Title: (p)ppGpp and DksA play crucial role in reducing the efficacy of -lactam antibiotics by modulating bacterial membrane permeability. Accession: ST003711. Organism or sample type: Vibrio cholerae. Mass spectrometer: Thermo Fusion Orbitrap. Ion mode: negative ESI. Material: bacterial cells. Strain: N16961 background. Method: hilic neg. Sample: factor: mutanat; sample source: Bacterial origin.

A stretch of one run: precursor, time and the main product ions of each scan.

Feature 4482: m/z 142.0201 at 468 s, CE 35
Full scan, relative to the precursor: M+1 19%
strong (>30%): 59.0135
medium (5-30%): 60.0168

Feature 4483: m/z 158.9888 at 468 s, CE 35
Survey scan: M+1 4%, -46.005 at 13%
strong (>30%): 59.0135
medium (5-30%): 61.0178

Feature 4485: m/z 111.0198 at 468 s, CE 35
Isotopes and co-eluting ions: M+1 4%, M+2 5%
strong (>30%): 59.9612 60.0218 97.9816 111.0197

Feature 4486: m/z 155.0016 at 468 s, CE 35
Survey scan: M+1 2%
strong (>30%): 59.0135

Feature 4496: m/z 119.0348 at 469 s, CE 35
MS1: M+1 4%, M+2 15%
strong (>30%): 59.0135

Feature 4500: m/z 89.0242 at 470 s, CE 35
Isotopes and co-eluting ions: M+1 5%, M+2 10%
strong (>30%): 89.0239
medium (5-30%): 60.0268 62.1016 72.7176 77.1028 82.7706 83.3468

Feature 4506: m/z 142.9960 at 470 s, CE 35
strong (>30%): 59.0135
medium (5-30%): 60.0167 61.0176
weak (<5%): 80.9163 99.0058

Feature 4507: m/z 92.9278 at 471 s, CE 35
strong (>30%): 59.0133 64.0062 65.0140 78.0778 80.9765

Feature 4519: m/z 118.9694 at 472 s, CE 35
strong (>30%): 59.0135

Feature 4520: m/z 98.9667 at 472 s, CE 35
strong (>30%): 59.0135 60.9926
medium (5-30%): 50.9673 83.3599 86.7410

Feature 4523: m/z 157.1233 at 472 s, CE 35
strong (>30%): 59.0135

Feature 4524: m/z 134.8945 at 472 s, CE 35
strong (>30%): 59.0134 65.0141 107.0355 107.0494 134.8940
medium (5-30%): 50.9290 81.8720 101.9802

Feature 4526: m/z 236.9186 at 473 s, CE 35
strong (>30%): 59.0133
medium (5-30%): 80.9972 99.1198 100.1138 104.0362 141.8992 199.0034

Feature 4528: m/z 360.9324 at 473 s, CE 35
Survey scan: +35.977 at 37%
strong (>30%): 59.0135 141.0165
medium (5-30%): 149.9969 262.9549

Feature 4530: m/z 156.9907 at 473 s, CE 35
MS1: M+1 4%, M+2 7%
strong (>30%): 59.0135

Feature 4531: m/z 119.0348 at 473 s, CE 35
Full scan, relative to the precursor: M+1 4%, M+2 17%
strong (>30%): 59.0135

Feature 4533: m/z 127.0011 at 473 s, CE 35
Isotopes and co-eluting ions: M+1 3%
strong (>30%): 59.0135
weak (<5%): 50.9704 88.0448 101.1063 109.0086

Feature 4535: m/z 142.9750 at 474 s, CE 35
strong (>30%): 59.0135
medium (5-30%): 60.0169
weak (<5%): 61.0176 99.0057

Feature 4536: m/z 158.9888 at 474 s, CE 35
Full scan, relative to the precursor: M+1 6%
strong (>30%): 59.0135
medium (5-30%): 61.0177
weak (<5%): 60.0168

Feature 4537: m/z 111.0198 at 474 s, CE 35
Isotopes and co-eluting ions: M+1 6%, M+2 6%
strong (>30%): 51.3060 87.5516 94.2474 111.0195

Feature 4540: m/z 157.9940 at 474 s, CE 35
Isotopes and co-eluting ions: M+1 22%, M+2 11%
strong (>30%): 59.0135 60.0169

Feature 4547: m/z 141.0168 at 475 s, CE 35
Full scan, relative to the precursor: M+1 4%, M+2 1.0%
strong (>30%): 59.0135

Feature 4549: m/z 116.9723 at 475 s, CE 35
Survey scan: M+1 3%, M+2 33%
strong (>30%): 59.0134 73.0290
medium (5-30%): 78.9431 99.9252

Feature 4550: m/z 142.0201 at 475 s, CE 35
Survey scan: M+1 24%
strong (>30%): 59.0135
medium (5-30%): 60.0168

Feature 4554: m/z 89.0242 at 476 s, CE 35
strong (>30%): 50.3939 52.7827 56.9990 65.1837 65.8789 68.6727 71.2997 89.0239

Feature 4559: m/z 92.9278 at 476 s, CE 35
strong (>30%): 59.0134 65.0140 65.9980
medium (5-30%): 55.4149 59.8774 61.8358 80.3906 83.5902 84.2815

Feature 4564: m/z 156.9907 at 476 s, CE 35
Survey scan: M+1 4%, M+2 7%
strong (>30%): 59.0135

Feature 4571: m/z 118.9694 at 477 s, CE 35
strong (>30%): 59.0135

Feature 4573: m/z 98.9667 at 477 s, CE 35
strong (>30%): 59.0135 60.9926
medium (5-30%): 61.5678 76.8584 78.8623 94.9340

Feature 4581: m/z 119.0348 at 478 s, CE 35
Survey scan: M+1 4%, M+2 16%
strong (>30%): 59.0135

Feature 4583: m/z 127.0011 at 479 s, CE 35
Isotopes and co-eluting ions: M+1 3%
strong (>30%): 59.0135
weak (<5%): 53.4266 60.2431 87.3078 100.6478 112.7906 116.3958 116.7866

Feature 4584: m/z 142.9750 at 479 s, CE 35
strong (>30%): 59.0135
medium (5-30%): 60.0167 61.0176
weak (<5%): 80.9163 99.0059

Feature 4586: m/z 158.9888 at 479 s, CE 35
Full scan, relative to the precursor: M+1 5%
strong (>30%): 59.0135
weak (<5%): 60.0167 61.0175

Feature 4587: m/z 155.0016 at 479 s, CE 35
strong (>30%): 59.0135

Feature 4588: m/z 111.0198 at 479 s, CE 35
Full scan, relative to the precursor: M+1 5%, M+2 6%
strong (>30%): 53.0698 82.1132 100.8975 111.0194

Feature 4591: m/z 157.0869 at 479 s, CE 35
strong (>30%): 59.0135

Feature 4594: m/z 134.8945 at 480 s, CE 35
strong (>30%): 59.0134 68.9776 92.0248 99.9253 134.8938

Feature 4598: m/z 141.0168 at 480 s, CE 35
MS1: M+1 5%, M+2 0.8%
strong (>30%): 59.0135

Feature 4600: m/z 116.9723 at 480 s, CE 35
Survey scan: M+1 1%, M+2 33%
strong (>30%): 51.0622 52.9356 59.0133 73.0290 99.9253 113.9745
medium (5-30%): 53.9559 69.9447

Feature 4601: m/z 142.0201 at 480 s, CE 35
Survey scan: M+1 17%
strong (>30%): 59.0135
medium (5-30%): 60.0168

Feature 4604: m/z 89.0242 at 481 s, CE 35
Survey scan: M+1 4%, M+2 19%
strong (>30%): 50.5011 51.3920 51.9042 53.3322 56.1279 58.7936 62.4627 66.2756 66.4330 73.8279 74.4017 76.6009 77.1227 80.4039 80.7519 82.2193 89.0239

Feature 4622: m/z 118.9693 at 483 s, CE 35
strong (>30%): 59.0135

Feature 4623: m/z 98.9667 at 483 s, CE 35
strong (>30%): 59.0135 60.9928
medium (5-30%): 54.5961 80.6027 88.7166 89.8886

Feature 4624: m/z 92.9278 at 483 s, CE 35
strong (>30%): 64.0062 65.0139 72.6904
medium (5-30%): 53.1664

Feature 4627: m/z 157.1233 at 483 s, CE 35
strong (>30%): 59.0135

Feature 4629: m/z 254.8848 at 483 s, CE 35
strong (>30%): 59.0135
medium (5-30%): 116.9720
weak (<5%): 83.8753 156.9904

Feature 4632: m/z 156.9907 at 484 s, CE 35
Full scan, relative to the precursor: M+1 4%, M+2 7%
strong (>30%): 59.0135

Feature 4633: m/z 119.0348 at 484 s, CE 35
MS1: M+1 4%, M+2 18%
strong (>30%): 59.0135

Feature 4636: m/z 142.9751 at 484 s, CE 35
strong (>30%): 59.0135
medium (5-30%): 60.0166
weak (<5%): 61.0176 80.9162 99.0058

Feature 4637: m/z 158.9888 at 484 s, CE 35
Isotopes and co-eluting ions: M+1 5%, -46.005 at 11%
strong (>30%): 59.0135
medium (5-30%): 61.0178
weak (<5%): 60.0168

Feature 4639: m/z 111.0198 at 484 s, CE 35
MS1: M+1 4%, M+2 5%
strong (>30%): 62.9127 66.0680 78.0368 111.0193
medium (5-30%): 50.9090

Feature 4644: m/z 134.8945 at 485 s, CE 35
strong (>30%): 59.0134 134.8941
medium (5-30%): 62.9588 80.9686 85.8872 107.0358

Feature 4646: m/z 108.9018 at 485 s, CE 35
strong (>30%): 51.0126 60.2294 60.7644 67.6823 72.3067 84.3018 92.8576

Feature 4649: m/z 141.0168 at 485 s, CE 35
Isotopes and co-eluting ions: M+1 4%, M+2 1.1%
strong (>30%): 59.0135

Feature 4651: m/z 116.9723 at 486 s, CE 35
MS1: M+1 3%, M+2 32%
strong (>30%): 59.0133 73.0289 78.1073

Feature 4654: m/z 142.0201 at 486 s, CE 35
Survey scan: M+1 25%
strong (>30%): 59.0135
medium (5-30%): 60.0169

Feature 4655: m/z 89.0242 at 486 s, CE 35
strong (>30%): 61.8300 71.3676 73.9751 77.0789 87.4440 89.0239

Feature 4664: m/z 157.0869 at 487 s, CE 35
strong (>30%): 59.0135

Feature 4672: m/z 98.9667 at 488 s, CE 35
strong (>30%): 59.0135 60.9926
medium (5-30%): 55.2211 64.3805 72.2432 85.1772 90.0494

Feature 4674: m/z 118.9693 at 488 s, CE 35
strong (>30%): 59.0135

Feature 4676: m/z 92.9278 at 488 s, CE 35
strong (>30%): 51.0251 62.9821 65.0140 72.9258 80.0744 85.9209

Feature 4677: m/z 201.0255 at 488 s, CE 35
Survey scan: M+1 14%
strong (>30%): 59.0135
medium (5-30%): 51.0002 53.1031 106.1800 134.3139

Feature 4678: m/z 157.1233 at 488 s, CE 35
strong (>30%): 59.0135
